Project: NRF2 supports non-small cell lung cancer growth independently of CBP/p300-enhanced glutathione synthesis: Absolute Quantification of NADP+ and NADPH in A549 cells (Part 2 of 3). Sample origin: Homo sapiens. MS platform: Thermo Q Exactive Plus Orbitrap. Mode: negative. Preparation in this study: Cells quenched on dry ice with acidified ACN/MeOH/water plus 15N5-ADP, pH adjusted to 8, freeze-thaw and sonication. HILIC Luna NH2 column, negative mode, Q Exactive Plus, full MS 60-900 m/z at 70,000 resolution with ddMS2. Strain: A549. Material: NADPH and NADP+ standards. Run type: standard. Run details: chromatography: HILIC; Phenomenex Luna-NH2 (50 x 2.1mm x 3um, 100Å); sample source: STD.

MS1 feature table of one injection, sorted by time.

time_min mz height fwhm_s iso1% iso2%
0.98 76.970 3.7e5 3 - -
0.98 242.176 5.3e4 6 - -
0.98 158.064 4.7e4 31 - -
0.98 216.974 2.8e4 2 - -
0.98 551.937 2.7e4 3 - -
0.99 135.971 9.2e5 2 - -
0.99 76.970 3.3e5 2 - -
0.99 143.024 4.1e4 16 - -
0.99 107.026 2.7e4 2 - -
1.00 225.024 4.5e4 19 - -
1.00 253.075 4.1e4 14 - -
1.00 150.983 3.2e4 4 - -
1.00 589.930 3.2e4 4 - -
1.00 142.975 3.1e4 2 - -
1.00 627.923 2.8e4 4 - -
1.01 248.080 3.8e4 7 - -
1.01 214.146 3.0e4 5 - -
1.01 174.112 3.0e4 18 - -
1.01 485.312 2.7e4 18 - -
1.01 172.082 5.5e5 4 - -
1.01 577.950 4.6e4 7 - -
1.01 274.060 4.5e4 23 - -
1.01 241.217 4.5e4 22 - -
1.01 306.027 4.4e4 17 - -
1.01 202.135 2.7e4 18 - -
1.02 141.012 4.5e5 6 - -
1.02 285.047 3.8e4 64 - -
1.02 172.065 7.5e4 2 - -
1.02 141.000 6.4e4 2 - -
1.02 216.972 4.9e4 5 - -
1.02 217.034 4.2e4 6 - -
1.02 211.065 3.9e4 10 - -
1.02 102.056 3.8e4 22 - -
1.02 229.154 3.7e4 10 - -
1.03 337.236 3.8e4 9 - -
1.03 73.030 6.0e5 11 - -
1.03 216.982 5.3e4 4 - -
1.03 200.110 4.2e4 7 - -
1.03 539.956 3.6e4 3 - -
1.03 674.941 3.4e4 8 - -
1.04 181.010 6.5e5 20 - -
1.04 233.978 1.3e5 29 - -
1.04 141.026 8.4e4 16 - -
1.04 248.978 7.0e4 3 - -
1.04 249.970 4.1e4 28 - -
1.04 253.217 3.7e4 7 - -
1.04 163.040 3.6e4 67 - -
1.04 531.000 3.1e4 4 - -
1.04 172.137 2.8e4 10 - -
1.04 172.101 1.3e5 31 - -
1.04 213.150 3.6e4 17 - -
1.04 161.072 3.6e4 8 - -
1.04 236.166 3.5e4 15 - -
1.04 198.954 2.7e4 2 - -
1.05 269.248 5.7e4 7 - -
1.05 286.081 5.2e4 30 - -
1.05 690.972 3.6e4 15 - -
1.05 87.045 3.5e4 13 - -
1.05 553.339 3.3e4 23 - -
1.05 336.964 3.1e4 9 - -
1.05 524.984 2.9e4 8 - -
1.05 215.995 2.7e4 4 - -
1.05 236.992 1.1e5 21 - -
1.05 526.966 4.4e4 14 - -
1.05 221.155 4.0e4 22 - -
1.06 94.981 9.6e5 3 - -
1.06 328.985 1.4e5 25 - -
1.06 246.981 1.3e5 24 - -
1.06 338.999 1.3e5 13 - -
1.06 158.073 8.3e4 39 - -
1.06 239.067 3.3e4 14 - -
1.06 615.943 3.1e4 3 - -
1.06 93.035 2.7e4 37 - -
1.06 304.141 2.7e4 4 - -
1.06 172.081 5.1e5 7 - -
1.06 172.082 5.0e5 4 - -
1.06 284.268 2.9e5 22 13 -
1.06 157.054 9.4e4 12 - -
1.06 154.943 6.1e4 4 - -
1.06 683.914 5.0e4 2 - -
1.06 589.930 4.6e4 4 - -
1.06 297.243 4.5e4 23 - -
1.06 217.037 3.4e4 5 - -
1.06 96.978 3.3e4 7 - -
1.06 208.073 3.1e4 5 - -
1.06 185.118 3.0e4 4 - -
1.07 263.013 1.5e5 25 - -
1.07 281.249 1.1e5 21 - -
1.07 270.926 1.1e5 19 - -
1.07 297.153 1.1e5 49 - -
1.07 253.021 6.3e4 8 - -
1.07 237.150 3.6e4 11 - -
1.07 88.041 2.6e4 4 - -
1.07 213.056 2.7e5 10 - -
1.07 155.002 2.1e5 2 - -
1.07 345.016 1.2e5 26 - -
1.07 293.176 1.1e5 60 22 -
1.07 339.200 1.0e5 41 - -
1.07 503.005 7.9e4 26 - -
1.07 668.925 3.0e4 6 - -
